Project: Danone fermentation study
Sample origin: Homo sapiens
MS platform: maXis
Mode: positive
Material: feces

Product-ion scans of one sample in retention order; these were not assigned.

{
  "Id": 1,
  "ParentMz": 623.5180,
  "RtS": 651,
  "MZ": [142.9232, 142.9422, 175.1360, 269.2371, 306.2113, 306.8993, 438.7974, 539.3149, 541.3219, 575.3624, 582.9803, 620.3713, 620.5273, 620.8378, 621.4051, 621.5290, 621.9600, 623.5234],
  "rel_int": [5, 13, 6, 5, 6, 6, 5, 10, 6, 6, 5, 23, 15, 5, 17, 7, 5, 100]
}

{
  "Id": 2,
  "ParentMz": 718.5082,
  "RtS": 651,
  "MZ": [87.0461, 101.0677, 117.0902, 186.1219, 229.1434, 233.1764, 283.2663, 293.2033, 325.2059, 363.9100, 438.2962, 438.7906, 447.2931, 467.3103, 662.4444, 715.5447, 716.5548, 716.5864],
  "rel_int": [16, 12, 27, 17, 13, 11, 100, 10, 13, 12, 12, 11, 21, 13, 11, 19, 14, 17]
}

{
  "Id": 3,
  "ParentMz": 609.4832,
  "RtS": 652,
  "MZ": [87.0457, 164.9229, 190.9550, 219.0392, 226.1192, 268.1358, 296.1282, 327.2261, 328.2430, 337.1098, 568.9771, 590.9440, 606.5123, 607.3063, 607.3707, 607.5202, 607.5620, 609.4833],
  "rel_int": [11, 45, 6, 7, 6, 6, 5, 65, 17, 7, 5, 5, 6, 5, 6, 6, 6, 100]
}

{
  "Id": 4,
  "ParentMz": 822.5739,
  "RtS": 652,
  "MZ": [99.0811, 157.1258, 305.8706, 342.2304, 371.2388, 445.2612, 467.3178, 615.5798, 803.2255, 818.9161, 819.5483, 819.5991, 819.6564, 820.2245, 820.5890, 820.9232, 821.0517, 822.5643],
  "rel_int": [8, 4, 5, 5, 4, 4, 5, 4, 6, 6, 5, 5, 4, 20, 15, 14, 5, 100]
}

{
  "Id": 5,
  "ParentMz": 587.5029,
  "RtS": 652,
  "MZ": [85.1006, 90.9752, 120.9668, 155.0680, 271.1443, 283.2595, 284.2674, 302.2307, 306.2556, 310.3099, 337.0980, 547.0132, 571.4793, 584.2599, 584.3732, 584.4835, 585.4764, 587.5066],
  "rel_int": [4, 6, 5, 5, 5, 20, 9, 5, 5, 5, 6, 6, 6, 4, 10, 9, 11, 100]
}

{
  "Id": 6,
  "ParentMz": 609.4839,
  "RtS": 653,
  "MZ": [87.0456, 90.9779, 164.9221, 165.9256, 200.1282, 204.1317, 210.9288, 226.9529, 267.1547, 297.0844, 327.2282, 328.2326, 337.1016, 601.4454, 606.4470, 606.8840, 607.4214, 609.4825],
  "rel_int": [3, 2, 13, 2, 3, 2, 3, 2, 2, 2, 52, 13, 2, 2, 3, 2, 2, 100]
}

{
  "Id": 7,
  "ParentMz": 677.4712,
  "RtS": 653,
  "MZ": [164.9197, 283.2642, 284.2675, 327.2300, 328.2387, 337.1081, 338.1162, 365.1375, 366.1404, 609.4061, 609.4839, 610.4919, 611.4854, 631.4022, 675.4546, 675.4991, 675.5645, 675.9531],
  "rel_int": [4, 76, 9, 33, 8, 45, 8, 100, 15, 5, 28, 15, 6, 5, 9, 6, 6, 5]
}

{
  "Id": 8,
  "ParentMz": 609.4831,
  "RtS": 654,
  "MZ": [164.9204, 327.2267, 328.2289, 505.4394, 525.3345, 606.5349, 607.1384, 607.3032, 607.3866, 609.4824],
  "rel_int": [6, 63, 7, 2, 1, 2, 1, 2, 2, 100]
}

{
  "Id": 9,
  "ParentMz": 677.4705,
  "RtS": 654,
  "MZ": [200.1247, 283.2610, 284.2654, 285.2715, 285.3114, 327.2261, 328.2325, 337.1060, 338.1095, 365.1370, 366.1370, 609.4840, 610.4822, 611.4701, 631.3994, 675.5162, 675.9489, 677.4659],
  "rel_int": [8, 70, 22, 11, 6, 72, 15, 72, 26, 100, 41, 74, 34, 8, 8, 9, 16, 33]
}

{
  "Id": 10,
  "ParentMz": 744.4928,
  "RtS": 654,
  "MZ": [87.0430, 99.0790, 186.1251, 309.2791, 327.2269, 328.2361, 609.3794, 609.4821, 610.4906, 725.4841, 725.8297, 740.6096, 741.4640, 741.5454, 741.6071, 742.5139, 742.8456, 744.4985],
  "rel_int": [32, 13, 14, 23, 69, 12, 21, 63, 20, 21, 13, 16, 13, 13, 28, 32, 29, 100]
}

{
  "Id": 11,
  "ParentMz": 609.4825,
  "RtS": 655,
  "MZ": [81.0324, 117.0945, 142.9395, 164.9219, 199.7864, 210.0499, 210.9269, 244.1660, 302.2126, 327.2269, 328.2308, 371.2551, 605.5562, 606.5309, 607.2935, 607.4047, 607.9324, 609.4828],
  "rel_int": [1, 1, 1, 8, 1, 1, 2, 1, 2, 52, 14, 2, 1, 1, 2, 1, 2, 100]
}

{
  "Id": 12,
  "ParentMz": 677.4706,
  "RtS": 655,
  "MZ": [164.9194, 283.2632, 327.2261, 328.2269, 337.1028, 338.1064, 365.1366, 366.1439, 573.3747, 609.4819, 610.4890, 611.4935, 644.4667, 663.4503, 674.5011, 675.4559, 675.5330, 675.9606],
  "rel_int": [4, 58, 62, 11, 53, 8, 100, 13, 5, 88, 30, 6, 4, 4, 6, 8, 5, 5]
}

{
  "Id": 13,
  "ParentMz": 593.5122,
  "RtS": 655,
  "MZ": [309.3231, 310.3137, 311.3199, 327.3371, 385.0561, 514.0077, 525.3130, 574.5652, 590.0364, 590.3943, 590.5586, 590.7438, 591.0715, 591.3553, 591.4294, 591.4854, 591.5094, 593.5123],
  "rel_int": [2, 10, 2, 3, 1, 1, 1, 1, 1, 2, 1, 1, 2, 1, 1, 2, 1, 100]
}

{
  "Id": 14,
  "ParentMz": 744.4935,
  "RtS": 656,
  "MZ": [87.0427, 204.1249, 309.2817, 327.2222, 609.4847, 610.4874, 677.4733, 725.4995, 725.8350, 726.1650, 740.6147, 741.1979, 741.5411, 741.6636, 742.5173, 742.6022, 742.8433, 744.4976],
  "rel_int": [16, 6, 14, 17, 20, 14, 6, 15, 18, 7, 15, 8, 19, 6, 22, 10, 20, 100]
}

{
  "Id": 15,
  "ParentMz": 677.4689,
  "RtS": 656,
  "MZ": [283.2630, 284.2663, 326.4062, 327.2293, 333.2035, 337.1030, 338.1095, 365.1348, 366.1434, 383.1395, 583.3914, 609.4821, 610.4853, 611.5067, 675.4475, 675.5189, 675.5630, 675.9484],
  "rel_int": [62, 10, 5, 38, 6, 75, 15, 100, 28, 5, 6, 40, 18, 6, 12, 12, 8, 9]
}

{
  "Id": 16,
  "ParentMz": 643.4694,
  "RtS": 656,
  "MZ": [163.1032, 200.1214, 233.0764, 264.2691, 327.2258, 337.1188, 609.4841, 610.4927, 617.4106, 640.4092, 640.5399, 640.9060, 640.9737, 641.4224, 641.4557, 641.5538, 641.9365, 643.4689],
  "rel_int": [11, 8, 63, 8, 21, 8, 17, 17, 10, 64, 24, 62, 9, 18, 20, 15, 18, 100]
}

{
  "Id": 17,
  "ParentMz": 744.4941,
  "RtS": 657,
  "MZ": [87.0424, 157.1239, 203.1232, 302.2083, 327.2287, 401.2310, 609.4792, 725.5024, 725.8356, 726.1680, 740.6130, 740.8574, 741.5570, 741.6206, 741.9952, 742.5176, 742.8500, 744.5010],
  "rel_int": [23, 5, 8, 6, 11, 9, 18, 15, 21, 10, 6, 7, 24, 7, 6, 26, 50, 100]
}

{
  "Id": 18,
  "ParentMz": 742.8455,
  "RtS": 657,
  "MZ": [81.0313, 87.0436, 88.0431, 200.1243, 229.1403, 309.2743, 327.2197, 400.2255, 401.2308, 597.3844, 725.5238, 733.5324, 739.0027, 739.4988, 739.6093, 740.6043, 741.1893, 742.8423],
  "rel_int": [8, 57, 12, 10, 17, 9, 14, 9, 19, 9, 11, 10, 11, 12, 63, 38, 15, 100]
}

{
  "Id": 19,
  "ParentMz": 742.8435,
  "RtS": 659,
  "MZ": [87.0450, 200.1176, 229.1332, 258.1640, 316.2123, 331.1996, 401.2276, 402.2247, 417.2393, 574.3561, 725.5005, 739.2170, 739.5140, 739.6063, 740.6094, 740.8533, 741.1992, 742.8394],
  "rel_int": [33, 30, 23, 21, 14, 14, 54, 17, 16, 15, 19, 19, 27, 100, 47, 19, 27, 56]
}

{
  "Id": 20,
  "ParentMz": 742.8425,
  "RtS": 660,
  "MZ": [87.0441, 106.1361, 117.0922, 197.1182, 203.1288, 305.8722, 329.1998, 341.2083, 401.2302, 685.2035, 696.6145, 723.4436, 725.8500, 729.1678, 739.6085, 740.6025, 741.1948, 742.8358],
  "rel_int": [77, 19, 17, 19, 15, 21, 29, 17, 28, 16, 17, 17, 14, 20, 100, 47, 20, 82]
}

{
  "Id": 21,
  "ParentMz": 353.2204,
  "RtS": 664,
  "MZ": [124.0885, 148.0887, 171.1366, 176.9855, 186.9038, 189.1176, 230.1409, 231.1430, 233.0188, 260.8214, 288.8804, 294.1465, 294.8418, 297.6781, 307.9799, 309.8897, 331.8916, 345.7318],
  "rel_int": [8, 21, 3, 4, 3, 4, 100, 16, 4, 4, 3, 4, 3, 4, 3, 3, 4, 3]
}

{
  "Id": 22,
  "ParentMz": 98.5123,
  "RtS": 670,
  "MZ": [74.9763, 77.9980, 78.9971, 86.0048, 87.0039, 88.0147, 88.9485, 89.8830, 90.9470, 96.0088, 97.0093],
  "rel_int": [2, 9, 3, 4, 86, 2, 4, 4, 6, 100, 28]
}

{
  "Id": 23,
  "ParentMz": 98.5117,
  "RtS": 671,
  "MZ": [77.9969, 80.9731, 82.9968, 86.0069, 87.0042, 87.9715, 88.0065, 88.9343, 89.9401, 90.9473, 95.0113, 96.0089, 97.0111],
  "rel_int": [5, 4, 5, 5, 100, 3, 9, 3, 3, 11, 6, 56, 19]
}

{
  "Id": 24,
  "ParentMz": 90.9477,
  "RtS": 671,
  "MZ": [77.0106, 77.9983, 87.0045, 87.9687, 88.0050, 88.9999, 90.9486],
  "rel_int": [10, 11, 100, 7, 74, 20, 26]
}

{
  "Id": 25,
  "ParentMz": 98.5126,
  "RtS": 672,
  "MZ": [77.9988, 79.0012, 86.0071, 86.9821, 87.0044, 88.9861, 90.9463, 95.0107, 96.0095, 97.0086],
  "rel_int": [7, 3, 7, 3, 100, 3, 3, 8, 93, 12]
}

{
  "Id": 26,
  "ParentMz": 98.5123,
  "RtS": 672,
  "MZ": [76.9999, 77.9879, 80.9715, 86.9545, 87.0054, 88.0011, 89.9378, 90.9484, 95.0106, 96.0097, 97.0096],
  "rel_int": [6, 4, 2, 3, 97, 3, 3, 4, 7, 100, 15]
}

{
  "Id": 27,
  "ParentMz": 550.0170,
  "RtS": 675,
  "MZ": [115.9586, 131.9731, 133.9696, 155.9845, 247.9331, 320.7714, 438.3185, 471.4872, 477.7527, 479.7469, 489.7926, 491.2315, 526.0076, 526.9930, 527.5038, 527.9961, 528.9916, 536.9987],
  "rel_int": [18, 7, 15, 5, 7, 6, 9, 6, 6, 7, 7, 9, 11, 100, 16, 11, 7, 6]
}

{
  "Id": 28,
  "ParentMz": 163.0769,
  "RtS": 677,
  "MZ": [84.9592, 105.0332, 106.0324, 113.9628, 117.9706, 119.0502, 120.9696, 126.9641, 131.9758, 133.9776, 139.0011, 139.0285, 139.9786, 142.0241, 145.0150, 148.9835, 155.9792, 163.0749],
  "rel_int": [7, 52, 11, 7, 6, 11, 5, 8, 10, 16, 12, 7, 5, 8, 10, 13, 13, 100]
}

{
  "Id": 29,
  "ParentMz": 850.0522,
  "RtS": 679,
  "MZ": [254.9680, 317.9322, 569.1873, 675.9891, 728.0721, 741.9588, 745.0961, 746.5787, 772.9221, 774.7982, 776.0645, 801.6191, 803.2690, 808.0020, 809.0025, 813.5782, 813.6877, 850.0414],
  "rel_int": [7, 5, 5, 7, 7, 6, 8, 6, 5, 10, 5, 8, 5, 100, 13, 6, 7, 22]
}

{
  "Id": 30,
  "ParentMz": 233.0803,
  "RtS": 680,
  "MZ": [91.0541, 105.0344, 108.9158, 151.0191, 154.9437, 158.9693, 160.9948, 170.9126, 184.9261, 193.9333, 206.9353, 209.0641, 209.0868, 209.9465, 210.9384, 211.9382, 229.8948, 233.0827],
  "rel_int": [9, 11, 9, 11, 10, 10, 9, 17, 9, 14, 12, 16, 11, 23, 9, 43, 10, 100]
}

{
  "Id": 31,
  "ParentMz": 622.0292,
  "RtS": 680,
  "MZ": [105.0291, 245.9398, 263.9550, 288.9403, 289.9552, 332.9382, 386.7818, 422.8285, 456.7849, 482.7489, 540.0078, 543.6808, 558.0303, 590.7505, 591.5630, 599.7234, 602.7209, 622.0264],
  "rel_int": [14, 16, 7, 8, 8, 11, 9, 10, 8, 11, 11, 10, 9, 9, 9, 7, 13, 100]
}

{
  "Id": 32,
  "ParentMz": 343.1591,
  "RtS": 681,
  "MZ": [105.0333, 144.8531, 163.0750, 164.0798, 221.1163, 238.8816, 269.7961, 294.8738, 295.8596, 299.3749, 300.8772, 304.3469, 306.8730, 311.0131, 320.3834, 329.3508, 338.3623, 341.1184],
  "rel_int": [14, 3, 100, 20, 3, 2, 3, 4, 2, 3, 4, 2, 2, 4, 3, 4, 3, 3]
}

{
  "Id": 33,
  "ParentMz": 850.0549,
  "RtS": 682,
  "MZ": [105.0344, 163.0748, 204.9642, 234.0815, 235.9778, 317.9330, 388.9837, 503.6605, 543.9626, 544.9830, 627.6683, 655.9716, 675.9816, 786.5264, 808.0035, 808.9943, 824.5704, 850.0542],
  "rel_int": [8, 16, 7, 8, 7, 11, 7, 7, 11, 7, 7, 11, 9, 7, 100, 18, 7, 18]
}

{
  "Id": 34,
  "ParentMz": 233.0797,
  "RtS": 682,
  "MZ": [99.0134, 105.0339, 113.0600, 118.9185, 136.9401, 146.9561, 179.9216, 180.9101, 193.9271, 201.9301, 208.9349, 209.0708, 211.9388, 214.9528, 222.9449, 229.9505, 230.9143, 233.0784],
  "rel_int": [7, 48, 9, 7, 9, 9, 12, 15, 18, 8, 11, 14, 25, 8, 8, 17, 7, 100]
}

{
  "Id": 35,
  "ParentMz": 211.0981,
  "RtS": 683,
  "MZ": [84.9574, 105.0333, 107.0858, 118.9222, 126.9661, 149.0584, 150.0635, 159.9476, 162.8895, 168.0090, 180.9070, 181.9560, 183.9259, 188.9241, 190.8973, 193.9322, 197.0135, 204.9731],
  "rel_int": [7, 22, 6, 6, 5, 100, 6, 6, 5, 7, 7, 7, 8, 24, 5, 16, 7, 7]
}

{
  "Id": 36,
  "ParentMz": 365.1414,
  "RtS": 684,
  "MZ": [158.9999, 208.9996, 248.0486, 277.8722, 285.8987, 294.7252, 295.8789, 308.7358, 318.8883, 320.3601, 322.8702, 326.8676, 328.8703, 330.7865, 339.3634, 341.3499, 343.8747, 365.1360],
  "rel_int": [3, 3, 3, 3, 2, 3, 5, 3, 3, 3, 3, 3, 3, 3, 3, 5, 4, 100]
}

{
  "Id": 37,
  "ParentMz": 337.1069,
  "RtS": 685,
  "MZ": [98.9831, 105.0328, 123.1119, 232.8766, 250.8835, 268.8868, 303.8532, 308.8785, 312.0602, 312.8464, 312.9064, 314.8316, 314.8686, 315.9229, 330.8474, 332.8463, 334.8664, 337.1041],
  "rel_int": [2, 1, 1, 3, 4, 1, 1, 1, 1, 1, 1, 2, 1, 1, 11, 1, 1, 100]
}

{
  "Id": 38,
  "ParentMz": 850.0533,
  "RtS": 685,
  "MZ": [123.9983, 169.0517, 212.9214, 233.9619, 245.9400, 247.9355, 297.9197, 297.9668, 359.9441, 386.9935, 422.0011, 505.0007, 563.9656, 608.9429, 666.6282, 675.9512, 807.9993, 808.9901],
  "rel_int": [6, 8, 7, 6, 6, 10, 7, 6, 10, 8, 6, 6, 9, 6, 6, 12, 100, 17]
}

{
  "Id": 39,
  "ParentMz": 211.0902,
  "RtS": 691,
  "MZ": [105.0326, 121.0966, 149.0578, 150.0638, 163.9760, 168.9170, 170.9136, 175.0952, 176.9738, 177.8965, 188.1262, 188.9256, 193.9287, 204.9724],
  "rel_int": [28, 10, 100, 17, 9, 11, 20, 8, 7, 7, 8, 9, 12, 11]
}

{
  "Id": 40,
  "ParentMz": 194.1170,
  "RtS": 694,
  "MZ": [105.0333, 120.9733, 133.0808, 133.0942, 136.9323, 141.9845, 148.8341, 152.9072, 164.9819, 169.9623, 170.9162, 170.9715, 175.1173, 180.9050, 187.9128, 187.9786, 188.9232, 194.1164],
  "rel_int": [22, 15, 14, 21, 18, 11, 16, 31, 18, 16, 31, 47, 14, 11, 12, 11, 28, 100]
}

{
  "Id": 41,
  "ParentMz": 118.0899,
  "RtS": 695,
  "MZ": [93.9539, 94.9489, 98.9857],
  "rel_int": [100, 55, 50]
}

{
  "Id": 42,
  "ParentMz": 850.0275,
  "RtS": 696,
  "MZ": [149.0546, 195.0969, 237.9718, 244.9288, 245.9330, 348.9775, 462.8915, 546.7184, 601.4893, 605.8795, 644.7888, 692.6238, 736.3542, 749.9708, 765.6829, 807.9993, 808.9554, 809.0056],
  "rel_int": [9, 9, 11, 10, 9, 13, 9, 11, 10, 11, 10, 10, 9, 14, 12, 100, 16, 14]
}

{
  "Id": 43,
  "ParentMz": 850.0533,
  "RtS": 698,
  "MZ": [115.0433, 451.9436, 507.7916, 516.8478, 563.9967, 567.7400, 675.9077, 675.9933, 693.9892, 698.2455, 702.6075, 758.7936, 804.8043, 807.8718, 808.0029, 809.0154, 810.9846, 850.0516],
  "rel_int": [14, 14, 9, 11, 8, 8, 8, 16, 14, 10, 11, 9, 9, 11, 100, 19, 9, 45]
}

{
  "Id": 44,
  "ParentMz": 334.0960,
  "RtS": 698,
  "MZ": [77.0391, 105.0313, 149.0295, 149.0598, 149.9095, 150.0635, 151.0650, 198.8943, 250.8782, 268.8883, 275.1029, 330.8419],
  "rel_int": [3, 5, 3, 100, 2, 12, 3, 2, 4, 8, 2, 4]
}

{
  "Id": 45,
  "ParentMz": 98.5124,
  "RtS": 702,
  "MZ": [77.9986, 86.0079, 87.0042, 87.9964, 90.9486, 95.0104, 96.0102],
  "rel_int": [21, 12, 100, 10, 23, 10, 98]
}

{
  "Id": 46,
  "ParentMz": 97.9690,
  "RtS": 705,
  "MZ": [82.9969, 85.8654, 85.9996, 87.0044, 96.0089],
  "rel_int": [9, 8, 11, 52, 100]
}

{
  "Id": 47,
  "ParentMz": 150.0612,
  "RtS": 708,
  "MZ": [77.0383, 105.0340, 106.0362, 122.0241, 126.9738, 136.9227, 140.9529, 150.0619],
  "rel_int": [12, 98, 22, 10, 11, 9, 10, 100]
}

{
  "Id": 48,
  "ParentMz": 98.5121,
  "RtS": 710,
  "MZ": [87.0044, 95.9643, 96.0094, 97.0071],
  "rel_int": [100, 11, 36, 19]
}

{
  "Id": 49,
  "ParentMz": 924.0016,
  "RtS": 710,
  "MZ": [247.9330, 321.9285, 565.9625, 677.9749, 789.9927, 922.0095],
  "rel_int": [3, 3, 4, 6, 10, 100]
}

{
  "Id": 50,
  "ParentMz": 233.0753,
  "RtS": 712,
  "MZ": [87.0484, 105.0033, 105.0336, 111.0815, 141.0919, 145.9903, 163.0009, 178.9016, 179.0928, 184.9435, 193.9243, 197.0129, 200.2534, 209.0650, 215.9848, 217.9420, 228.0555, 233.0771],
  "rel_int": [7, 5, 19, 5, 4, 4, 6, 4, 4, 4, 4, 4, 4, 22, 4, 5, 5, 100]
}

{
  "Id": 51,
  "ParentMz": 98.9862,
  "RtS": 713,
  "MZ": [80.9463, 80.9727, 87.0027, 88.0045, 96.0098, 98.9845],
  "rel_int": [6, 5, 13, 8, 35, 100]
}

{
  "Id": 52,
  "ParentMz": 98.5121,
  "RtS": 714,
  "MZ": [87.0048, 90.9429, 95.9498, 96.0098],
  "rel_int": [100, 14, 17, 35]
}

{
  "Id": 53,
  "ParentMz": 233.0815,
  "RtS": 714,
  "MZ": [105.0245, 168.9153, 173.0622, 174.9740, 179.0002, 180.0086, 186.9323, 193.9289, 196.9939, 199.9857, 209.0662, 210.9023, 210.9212, 211.9396, 233.0783],
  "rel_int": [5, 7, 7, 6, 5, 5, 4, 6, 9, 8, 29, 5, 5, 14, 100]
}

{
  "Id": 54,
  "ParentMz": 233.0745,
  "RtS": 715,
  "MZ": [100.9302, 105.0352, 113.9684, 135.1199, 149.9419, 152.9074, 171.9832, 181.9522, 186.9364, 191.1036, 191.9543, 197.0160, 209.9407, 210.9309, 211.9412, 212.9342, 215.0190, 217.0148],
  "rel_int": [49, 100, 60, 65, 65, 33, 62, 53, 35, 65, 36, 73, 55, 58, 71, 51, 58, 56]
}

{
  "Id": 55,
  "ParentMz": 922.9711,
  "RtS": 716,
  "MZ": [229.9213, 245.9355, 247.9295, 250.9134, 299.9315, 321.9301, 342.9194, 431.9485, 433.9463, 451.9481, 453.9470, 543.9579, 545.9551, 565.9617, 677.9748, 678.9729, 789.9921, 790.9907],
  "rel_int": [9, 16, 25, 15, 7, 22, 7, 7, 16, 7, 15, 7, 13, 42, 77, 14, 100, 24]
}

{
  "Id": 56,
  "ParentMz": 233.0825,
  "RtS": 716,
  "MZ": [81.0721, 104.9889, 105.0343, 148.0401, 152.9085, 188.9261, 189.0914, 191.0054, 199.9457, 209.0673, 209.2323, 210.9310, 211.9315, 215.0120, 216.9787, 218.0762, 221.9274, 228.9533],
  "rel_int": [98, 54, 39, 100, 66, 54, 98, 68, 59, 71, 51, 51, 73, 54, 80, 61, 61, 56]
}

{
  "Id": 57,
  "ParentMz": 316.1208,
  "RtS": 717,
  "MZ": [105.0336, 149.0598, 150.0637, 151.0680],
  "rel_int": [12, 100, 10, 2]
}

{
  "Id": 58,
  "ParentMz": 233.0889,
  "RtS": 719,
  "MZ": [105.0364, 106.0400, 150.9820, 164.9814, 172.9465, 174.0208, 179.0042, 179.1141, 181.9197, 186.0136, 188.9286, 189.9506, 197.0096, 207.0374, 208.9332, 211.9383, 221.0921, 221.1528],
  "rel_int": [100, 52, 27, 31, 41, 30, 41, 35, 37, 42, 30, 27, 32, 28, 35, 80, 52, 32]
}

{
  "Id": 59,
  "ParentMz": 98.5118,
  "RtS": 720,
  "MZ": [87.0047, 90.9477, 95.0100, 96.0097],
  "rel_int": [96, 15, 23, 100]
}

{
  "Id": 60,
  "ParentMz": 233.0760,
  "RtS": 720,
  "MZ": [104.8760, 105.0360, 145.0253, 163.0721, 168.9151, 178.9948, 190.9583, 193.9276, 197.0153, 197.9501, 202.9241, 206.9356, 209.0659, 210.9316, 211.9409, 215.0247, 218.1549, 233.0770],
  "rel_int": [5, 12, 5, 11, 8, 7, 5, 13, 6, 8, 7, 9, 8, 7, 11, 5, 5, 100]
}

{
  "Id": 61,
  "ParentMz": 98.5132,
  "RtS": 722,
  "MZ": [87.0044, 96.0098],
  "rel_int": [100, 89]
}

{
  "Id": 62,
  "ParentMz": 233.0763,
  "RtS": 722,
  "MZ": [85.1030, 105.0340, 113.9619, 166.9981, 173.0798, 173.9845, 188.9266, 191.9341, 209.0723, 209.9379, 210.9366, 213.0458, 217.1077, 233.0774],
  "rel_int": [4, 16, 5, 4, 5, 5, 10, 5, 8, 4, 9, 3, 5, 100]
}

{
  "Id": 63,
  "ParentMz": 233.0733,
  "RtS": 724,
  "MZ": [105.0143, 105.0331, 127.0441, 131.9670, 151.9150, 160.9867, 170.9140, 179.0049, 187.0454, 191.9492, 194.9884, 197.0161, 209.9491, 211.9420, 212.0228, 214.9984, 215.0227, 221.0831],
  "rel_int": [26, 61, 32, 39, 26, 69, 39, 35, 35, 25, 36, 26, 25, 100, 28, 44, 47, 53]
}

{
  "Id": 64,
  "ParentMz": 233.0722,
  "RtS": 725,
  "MZ": [85.0602, 105.0325, 106.0399, 136.0772, 177.0578, 186.9232, 188.9260, 203.0942, 208.9151, 209.0654, 209.9525, 218.0608, 229.9494, 229.9908],
  "rel_int": [28, 100, 34, 14, 17, 30, 30, 23, 28, 46, 38, 20, 34, 25]
}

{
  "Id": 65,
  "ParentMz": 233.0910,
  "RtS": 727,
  "MZ": [105.0328, 160.9883, 163.0774, 172.1095, 197.0100, 209.0685, 209.9428, 211.9438, 215.0197, 220.1195],
  "rel_int": [30, 32, 27, 62, 100, 91, 26, 31, 94, 30]
}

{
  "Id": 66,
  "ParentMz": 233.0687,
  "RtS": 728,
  "MZ": [105.0309, 111.0454, 129.0211, 149.9529, 175.9149, 209.0357, 209.9558, 210.9455, 211.9401, 215.0292, 217.9406, 221.9680, 230.9280],
  "rel_int": [100, 36, 39, 33, 33, 48, 46, 41, 100, 62, 41, 44, 39]
}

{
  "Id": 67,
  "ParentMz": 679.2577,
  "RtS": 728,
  "MZ": [290.8120, 337.1064, 338.1088, 349.9360, 365.1364, 366.1349, 406.3069, 428.1876, 429.1491, 482.7824, 489.7291, 522.8985, 525.1713, 546.3997, 552.0575, 562.0259, 582.9921, 603.7602],
  "rel_int": [7, 45, 20, 8, 100, 10, 7, 8, 8, 6, 7, 9, 7, 7, 9, 12, 7, 8]
}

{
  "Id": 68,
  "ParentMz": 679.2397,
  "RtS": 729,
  "MZ": [105.0346, 163.0728, 337.1068, 338.0897, 339.1083, 365.0797, 365.1360, 366.1372, 367.1371, 424.7856, 483.4083, 498.8842, 505.7985, 509.7217, 512.7721, 564.9372, 596.8004, 608.6615],
  "rel_int": [10, 6, 78, 16, 8, 7, 100, 41, 7, 7, 6, 9, 8, 10, 10, 9, 6, 8]
}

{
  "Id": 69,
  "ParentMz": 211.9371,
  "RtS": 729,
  "MZ": [105.0341, 106.0340, 108.0865, 125.9909, 133.9790, 135.0038, 144.0006, 149.0610, 150.0621, 153.1053, 188.9252, 190.9588, 193.9298, 200.9774],
  "rel_int": [41, 8, 6, 7, 5, 5, 7, 100, 4, 5, 4, 7, 13, 5]
}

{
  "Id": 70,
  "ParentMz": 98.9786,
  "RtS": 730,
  "MZ": [78.0004, 80.9721, 82.0158, 87.0043, 90.9500, 96.0112],
  "rel_int": [22, 21, 25, 100, 38, 67]
}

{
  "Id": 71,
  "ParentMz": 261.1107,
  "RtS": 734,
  "MZ": [165.1279, 192.7972, 207.1381, 220.9336, 222.0668, 225.9202, 226.9515, 231.0351, 238.9266, 243.1194, 256.9566, 261.1078],
  "rel_int": [6, 9, 6, 8, 9, 11, 8, 7, 6, 7, 10, 100]
}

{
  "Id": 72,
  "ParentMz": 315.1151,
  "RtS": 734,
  "MZ": [105.0334, 149.0598, 150.0630, 268.8927],
  "rel_int": [11, 100, 12, 2]
}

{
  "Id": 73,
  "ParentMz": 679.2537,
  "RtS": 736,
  "MZ": [288.8885, 337.1027, 338.1115, 341.8055, 347.2150, 348.1127, 365.0970, 365.1366, 366.1414, 367.1401, 375.7882, 420.7919, 424.7733, 479.4701, 489.9014, 525.7591, 578.0448, 677.3250],
  "rel_int": [8, 51, 8, 5, 6, 6, 5, 100, 10, 9, 6, 6, 5, 6, 6, 6, 8, 6]
}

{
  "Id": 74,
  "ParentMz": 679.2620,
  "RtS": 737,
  "MZ": [243.0983, 286.2762, 306.8990, 337.1056, 338.1075, 347.8653, 365.1362, 366.0509, 366.0982, 366.1460, 386.9549, 399.0811, 528.8588, 536.7307, 541.0637, 543.0367, 557.4221, 616.5327],
  "rel_int": [5, 4, 6, 38, 11, 6, 100, 5, 5, 22, 4, 4, 7, 4, 6, 4, 6, 4]
}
